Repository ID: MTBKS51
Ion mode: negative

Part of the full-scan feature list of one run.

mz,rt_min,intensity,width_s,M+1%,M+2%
1079.836,2.18,7.1e0,4,-,-
178.973,2.18,6.1e0,3,-,-
119.032,2.18,5.1e0,4,-,-
341.097,2.19,1.5e1,4,-,-
162.985,2.19,6.1e0,4,-,-
1232.359,2.20,8.1e0,3,-,-
422.032,2.21,1.8e1,3,-,-
152.897,2.22,6.1e0,5,-,-
401.989,2.22,2.0e1,5,-,-
116.928,2.22,1.9e1,8,-,-
113.023,2.22,7.1e0,6,-,-
1691.961,2.24,3.3e0,6,-,-
183.012,2.27,2.1e1,8,-,-
422.014,2.27,1.7e1,3,-,-
612.136,2.27,1.5e1,4,-,-
134.865,2.27,8.1e0,7,-,-
362.035,2.28,1.2e1,3,-,-
156.898,2.29,5.1e0,5,-,-
611.131,2.32,3.5e1,14,-,-
134.988,2.32,9.1e0,7,-,-
113.023,2.32,8.0e0,10,-,-
306.075,2.33,1.4e1,2,-,-
1239.369,2.34,8.1e0,5,-,-
144.046,2.35,2.0e1,3,-,-
146.935,2.35,8.9e0,6,-,-
103.920,2.36,9.1e0,7,-,-
101.941,2.38,4.1e0,5,-,-
145.048,2.38,6.1e0,2,-,-
538.113,2.40,1.0e1,3,-,-
119.051,2.42,1.9e1,2,-,-
367.069,2.43,3.0e1,3,-,-
510.051,2.43,1.2e1,4,-,-
175.058,2.43,5.1e0,3,-,-
147.043,2.44,2.8e1,3,-,-
183.014,2.44,1.7e1,7,-,-
164.064,2.44,8.9e0,4,-,-
697.046,2.44,5.1e0,4,-,-
156.895,2.45,6.1e0,7,-,-
401.982,2.47,3.1e1,3,-,-
101.021,2.47,1.2e1,3,-,-
404.073,2.47,7.1e0,4,-,-
643.092,2.48,1.8e1,5,-,-
536.113,2.48,1.2e1,4,-,-
644.124,2.48,6.1e0,6,-,-
178.980,2.49,6.1e0,5,-,-
376.032,2.49,8.1e0,3,-,-
385.111,2.53,2.2e1,4,-,-
147.044,2.56,3.1e1,3,-,-
101.028,2.57,5.7e0,5,-,-
458.939,2.58,3.5e1,5,-,-
854.009,2.58,1.7e1,3,-,-
568.070,2.58,1.2e1,4,-,-
345.910,2.59,3.5e1,4,-,-
863.973,2.59,3.2e1,3,-,-
358.027,2.59,3.1e1,3,-,-
152.894,2.59,3.0e1,3,-,-
447.995,2.59,2.7e1,6,-,-
870.108,2.59,2.2e1,3,-,-
407.319,2.59,1.5e1,5,-,-
179.880,2.59,1.4e1,3,-,-
115.922,2.59,9.1e0,5,-,-
184.870,2.60,1.4e1,5,-,-
461.017,2.63,2.1e1,2,-,-
102.945,2.65,1.0e1,6,-,-
111.006,2.65,4.1e0,8,-,-
439.935,2.66,3.2e1,3,-,-
431.047,2.66,2.0e1,3,-,-
665.080,2.66,6.4e0,3,-,-
108.022,2.67,1.1e1,3,-,-
566.045,2.67,8.1e0,3,-,-
133.051,2.68,8.2e0,2,-,-
392.002,2.69,2.1e1,4,-,-
643.106,2.70,1.5e1,4,-,-
102.949,2.71,1.5e1,8,-,-
101.940,2.72,7.1e0,4,-,-
477.010,2.75,1.0e1,4,-,-
152.906,2.75,5.2e0,4,-,-
134.987,2.76,8.5e0,7,-,-
486.152,2.76,2.0e0,3,-,-
138.056,2.77,3.6e1,4,-,-
484.141,2.77,2.4e1,3,-,-
121.029,2.77,1.1e1,2,-,-
146.939,2.77,1.0e1,3,-,-
204.032,2.77,5.1e0,3,-,-
116.927,2.78,2.0e1,20,-,-
376.021,2.82,5.1e0,4,-,-
422.024,2.85,2.4e1,4,-,-
116.927,2.86,1.8e1,7,-,-
549.018,2.87,1.3e1,3,-,-
366.996,2.88,1.1e1,3,-,-
408.006,2.88,8.1e0,3,-,-
406.022,2.88,2.8e1,4,-,-
422.009,2.90,2.4e1,4,-,-
115.921,2.90,5.1e0,5,-,-
593.164,2.92,3.2e1,3,-,-
668.121,2.93,2.0e0,3,-,-
118.986,2.93,4.1e0,5,-,-
432.098,2.94,2.2e1,2,-,-
617.181,2.94,2.0e0,3,-,-
121.030,2.95,8.1e0,3,-,-
631.190,2.95,3.0e0,4,-,-
134.987,2.96,9.7e0,4,-,-
173.873,2.96,9.7e0,6,-,-
174.881,2.96,4.7e0,5,-,-
464.057,2.96,4.5e0,4,-,-
218.863,2.97,5.1e0,3,-,-
729.171,2.98,1.3e1,5,-,-
657.212,2.98,3.0e0,7,-,-
116.931,2.99,1.8e1,4,-,-
565.054,2.99,1.1e1,5,-,-
118.995,2.99,6.1e0,4,-,-
112.982,2.99,6.1e0,5,-,-
145.934,2.99,4.1e0,6,-,-
259.018,2.99,2.0e0,4,-,-
158.975,3.00,2.2e1,3,-,-
157.973,3.00,7.1e0,4,-,-
333.962,3.00,7.1e0,3,-,-
100.924,3.00,4.1e0,6,-,-
158.895,3.00,3.0e0,4,-,-
161.079,3.01,1.5e1,3,-,-
117.933,3.01,7.1e0,7,-,-
664.040,3.02,5.1e0,3,-,-
352.851,3.03,3.0e0,4,-,-
517.156,3.04,2.2e1,3,-,-
146.936,3.04,1.2e1,5,-,-
675.098,3.04,5.1e0,4,-,-
100.937,3.04,3.0e0,4,-,-
103.914,3.05,7.1e0,4,-,-
455.111,3.05,4.7e0,4,-,-
104.928,3.05,4.1e0,4,-,-
178.982,3.07,1.1e1,4,-,-
173.873,3.07,6.1e0,4,-,-
162.982,3.10,1.2e1,5,-,-
517.141,3.10,9.1e0,4,-,-
101.940,3.10,6.1e0,4,-,-
102.948,3.10,1.8e1,14,-,-
206.969,3.10,1.6e1,4,-,-
174.874,3.11,4.1e0,4,-,-
103.921,3.12,8.1e0,8,-,-
118.994,3.12,5.1e0,5,-,-
134.986,3.13,6.5e0,3,-,-
101.024,3.16,8.1e0,3,-,-
102.946,3.18,2.2e1,5,-,-
113.022,3.19,6.1e0,3,-,-
153.017,3.21,2.8e1,3,-,-
152.011,3.21,2.1e1,3,-,-
109.028,3.21,7.7e0,3,-,-
117.055,3.22,3.4e1,2,-,-
498.113,3.22,3.0e1,3,-,-
500.064,3.22,2.9e1,2,-,-
103.918,3.22,1.1e1,3,-,-
116.930,3.23,2.0e1,5,-,-
516.132,3.23,5.1e0,4,-,-
179.041,3.24,2.9e1,3,-,-
116.926,3.24,2.2e1,20,-,-
146.939,3.25,1.0e1,7,-,-
163.033,3.25,1.0e1,3,-,-
193.047,3.26,1.2e1,4,-,-
515.144,3.26,1.0e1,4,-,-
118.992,3.26,9.1e0,6,-,-
209.047,3.27,2.6e1,4,-,-
102.948,3.29,2.1e1,6,-,-
117.931,3.30,5.1e0,4,-,-
162.981,3.31,9.1e0,5,-,-
399.084,3.31,7.1e0,3,-,-
229.026,3.31,6.1e0,5,-,-
811.198,3.31,1.3e1,3,-,-
116.929,3.32,2.2e1,4,-,-
581.180,3.34,2.6e1,3,-,-
784.145,3.37,2.4e1,9,-,-
152.889,3.39,2.7e1,5,-,-
449.427,3.39,1.4e1,3,-,-
451.746,3.39,9.1e0,4,-,-
913.094,3.40,1.9e1,4,-,-
703.063,3.41,3.0e1,3,-,-
332.005,3.42,1.7e1,3,-,-
184.870,3.42,8.1e0,5,-,-
461.035,3.42,3.6e1,5,-,-
448.565,3.42,2.7e1,4,-,-
152.896,3.42,2.4e1,8,-,-
226.873,3.42,2.1e1,6,-,-
499.961,3.43,3.5e1,3,-,-
489.020,3.43,2.5e1,4,-,-
115.921,3.43,1.2e1,4,-,-
285.047,3.44,7.5e0,2,-,-
453.041,3.45,3.8e1,4,-,-
530.038,3.45,2.5e1,3,-,-
359.137,3.47,1.1e1,2,-,-
504.944,3.49,1.0e1,3,-,-
482.039,3.51,2.6e1,4,-,-
991.363,3.51,8.1e0,2,-,-
989.341,3.52,1.3e1,2,-,-
173.867,3.52,6.1e0,4,-,-
117.931,3.52,6.1e0,6,-,-
1216.384,3.52,5.1e0,4,-,-
193.053,3.53,2.5e1,4,-,-
146.934,3.53,1.2e1,7,-,-
135.044,3.53,8.1e0,4,-,-
1216.404,3.54,1.0e1,4,-,-
829.290,3.55,9.1e0,4,-,-
784.134,3.56,2.6e1,8,-,-
267.096,3.57,6.1e0,4,-,-
275.151,3.59,3.2e1,4,-,-
396.131,3.59,1.8e1,3,-,-
456.094,3.62,1.2e1,5,-,-
1377.486,3.62,8.1e0,3,-,-
138.014,3.62,4.1e0,4,-,-
901.264,3.63,1.3e1,4,-,-
315.025,3.64,3.5e1,3,-,-
152.905,3.64,7.1e0,4,-,-
452.043,3.64,7.1e0,3,-,-
479.027,3.64,8.1e0,4,-,-
134.985,3.65,1.5e1,5,-,-
565.057,3.65,6.1e0,4,-,-
102.948,3.66,1.9e1,10,-,-
684.244,3.69,2.1e1,2,-,-
385.098,3.73,1.5e1,5,-,-
115.917,3.75,7.1e0,7,-,-
841.134,3.75,3.4e1,3,-,-
593.140,3.75,3.2e1,2,-,-
807.184,3.75,2.1e1,3,-,-
461.052,3.75,7.1e0,3,-,-
1154.259,3.75,4.1e0,6,-,-
118.990,3.76,7.9e0,4,-,-
359.010,3.77,2.0e1,3,-,-
183.014,3.77,1.6e1,8,-,-
493.091,3.83,1.0e1,5,-,-
876.169,3.84,3.2e1,3,-,-
839.164,3.84,2.4e1,4,-,-
115.919,3.84,1.2e1,4,-,-
369.087,3.84,8.5e0,6,-,-
222.056,3.85,3.7e1,3,-,-
862.123,3.85,3.7e1,4,-,-
225.062,3.85,3.6e1,3,-,-
423.084,3.85,3.6e1,3,-,-
509.977,3.85,3.2e1,5,-,-
833.172,3.85,3.0e1,3,-,-
866.149,3.85,2.7e1,4,-,-
487.041,3.85,1.9e1,3,-,-
443.038,3.85,1.7e1,4,-,-
178.066,3.85,1.5e1,3,-,-
415.085,3.85,1.5e1,4,-,-
733.255,3.85,1.4e1,4,-,-
193.053,3.86,2.0e1,4,-,-
520.980,3.86,2.0e1,3,-,-
535.033,3.86,1.8e1,3,-,-
289.073,3.86,1.6e1,3,-,-
432.198,3.88,2.9e1,2,-,-
987.256,3.90,3.8e1,2,-,-
162.983,3.90,9.9e0,5,-,-
994.098,3.92,1.4e1,2,-,-
575.018,3.93,3.6e1,3,-,-
879.183,3.93,3.2e1,3,-,-
877.164,3.94,3.6e1,2,-,-
862.165,3.94,3.5e1,4,79,-
537.034,3.94,2.0e1,5,-,-
204.067,3.95,1.6e1,4,-,-
102.951,3.95,1.2e1,5,-,-
193.048,3.96,3.7e1,4,-,-
183.013,3.97,2.3e1,7,-,-
917.101,3.97,1.0e1,4,-,-
535.988,3.98,3.9e1,2,-,-
473.077,3.98,3.1e1,4,-,-
367.100,3.98,2.5e1,3,-,-
829.145,3.98,1.6e1,5,-,-
531.039,3.99,3.5e1,2,-,-
860.118,3.99,1.9e1,4,-,-
113.025,3.99,8.1e0,5,-,-
832.139,3.99,7.4e0,5,-,-
191.033,4.00,2.9e1,4,-,-
121.027,4.00,1.6e1,3,-,-
727.246,4.01,1.8e1,3,-,-
846.097,4.01,1.6e1,4,-,-
205.122,4.03,1.9e1,3,-,-
487.120,4.03,1.0e1,4,-,-
390.124,4.04,2.6e1,3,-,-
467.998,4.05,3.9e1,4,-,-
469.000,4.05,3.1e1,4,-,-
406.034,4.05,1.3e1,3,-,-
606.066,4.05,5.1e0,4,-,-
102.946,4.08,1.7e1,9,-,-
747.243,4.08,3.4e1,5,-,-
879.308,4.08,2.7e1,7,-,-
183.017,4.08,1.2e1,4,-,-
206.978,4.10,1.7e1,3,-,-
134.987,4.10,1.1e1,8,-,-
100.934,4.11,6.8e0,4,-,-
521.194,4.12,1.4e1,4,-,-
115.917,4.12,6.8e0,5,-,-
372.117,4.13,6.1e0,3,-,-
741.216,4.14,2.5e1,4,-,-
748.116,4.14,1.7e1,7,-,-
206.970,4.14,1.3e1,4,-,-
959.343,4.15,1.6e1,2,-,-
433.204,4.16,3.7e1,4,-,-
173.876,4.16,7.1e0,2,-,-
422.000,4.17,2.9e1,3,-,-
1360.350,4.17,2.3e1,4,-,-
386.107,4.17,1.2e1,3,-,-
657.157,4.18,3.0e1,5,-,-
467.986,4.18,1.9e1,3,-,-
572.570,4.18,1.2e1,4,-,-
656.165,4.18,9.1e0,3,-,-
103.919,4.19,1.4e1,4,-,-
667.176,4.19,1.2e1,5,-,-
447.045,4.19,3.1e1,7,-,-
477.045,4.19,1.4e1,4,-,-
101.939,4.19,5.1e0,4,-,-
695.196,4.20,1.6e1,3,-,-
566.103,4.20,1.4e1,3,-,-
133.015,4.20,1.1e1,3,-,-
209.044,4.21,2.8e1,3,-,-
206.978,4.23,1.7e1,3,-,-
747.243,4.24,2.9e1,5,-,-
183.013,4.24,1.7e1,5,-,-
777.247,4.25,3.7e1,5,-,-
1075.390,4.25,1.3e1,5,-,-
112.984,4.25,6.1e0,3,-,-
592.270,4.25,2.2e1,3,-,-
518.157,4.26,3.4e1,2,-,-
478.064,4.26,7.1e0,4,-,-
202.051,4.27,2.8e1,4,-,-
438.061,4.27,1.4e1,4,-,-
161.043,4.28,2.9e1,6,-,-
146.938,4.28,1.1e1,5,-,-
733.098,4.28,5.1e0,5,-,-
391.085,4.29,2.4e1,3,-,-
468.015,4.29,1.8e1,4,-,-
694.063,4.29,1.6e1,6,-,-
1033.424,4.29,8.7e0,4,-,-
336.050,4.29,8.1e0,6,-,-
825.239,4.30,3.0e1,5,-,-
421.031,4.30,2.8e1,5,-,-
496.060,4.30,2.1e1,2,-,-
113.026,4.30,1.6e1,4,-,-
663.204,4.31,1.9e1,5,-,-
178.980,4.32,1.2e1,9,-,-
183.012,4.33,1.2e1,5,-,-
419.130,4.33,1.2e1,2,-,-
657.665,4.33,9.1e0,3,-,-
223.058,4.34,1.1e1,4,-,-
513.209,4.35,3.3e1,5,-,-
615.204,4.35,1.1e1,3,-,-
186.113,4.36,3.2e1,3,-,-
763.288,4.36,1.4e1,4,-,-
755.200,4.36,1.3e1,7,-,-
805.276,4.36,4.1e0,4,-,-
777.249,4.37,3.4e1,3,-,-
146.937,4.37,1.2e1,4,-,-
162.977,4.37,1.0e1,6,-,-
825.261,4.38,2.1e1,4,-,-
591.156,4.38,1.6e1,4,-,-
829.294,4.38,1.6e1,2,-,-
852.109,4.38,7.1e0,5,-,-
102.949,4.39,1.7e1,3,-,-
492.107,4.40,1.1e1,5,-,-
115.918,4.40,1.0e1,4,-,-
716.262,4.40,5.1e0,3,-,-
114.931,4.40,4.1e0,4,-,-
449.144,4.41,9.6e0,2,-,-
146.930,4.41,9.1e0,2,-,-
103.920,4.41,1.2e1,10,-,-
777.259,4.42,3.8e1,5,-,-
229.014,4.42,7.1e0,7,-,-
103.920,4.43,1.2e1,10,-,-
117.929,4.43,1.0e1,6,-,-
100.928,4.44,4.2e0,3,-,-
360.144,4.45,1.1e1,4,-,-
369.085,4.45,1.1e1,3,-,-
206.972,4.46,1.4e1,4,-,-
841.303,4.46,6.1e0,4,-,-
101.941,4.46,4.1e0,4,-,-
829.290,4.47,3.4e1,3,-,-
828.292,4.47,2.1e1,4,-,-
492.098,4.47,9.0e0,6,-,-
102.950,4.49,3.0e1,5,-,-
777.250,4.52,2.8e1,8,-,-
226.879,4.52,2.3e1,4,-,-
184.864,4.52,1.2e1,3,-,-
115.920,4.52,1.1e1,8,-,-
545.043,4.52,2.9e1,3,-,-
547.011,4.52,2.7e1,4,-,-
154.050,4.52,2.4e1,4,-,-
493.052,4.52,2.4e1,4,-,-
548.995,4.52,1.7e1,3,-,-
135.971,4.52,1.3e1,3,-,-
416.036,4.52,1.2e1,3,-,-
112.986,4.52,6.1e0,4,-,-
445.036,4.53,3.7e1,3,-,-
529.967,4.53,3.7e1,4,30,-
223.098,4.53,2.6e1,5,-,-
1013.056,4.53,2.4e1,4,-,-
996.076,4.53,1.1e1,3,-,-
1004.165,4.53,6.1e0,3,-,-
152.893,4.54,1.9e1,2,-,-
740.218,4.54,1.7e1,4,-,-
561.013,4.54,9.7e0,4,-,-
582.184,4.56,1.1e1,4,-,-
916.150,4.57,2.9e1,3,-,-
520.076,4.57,2.5e1,3,-,-
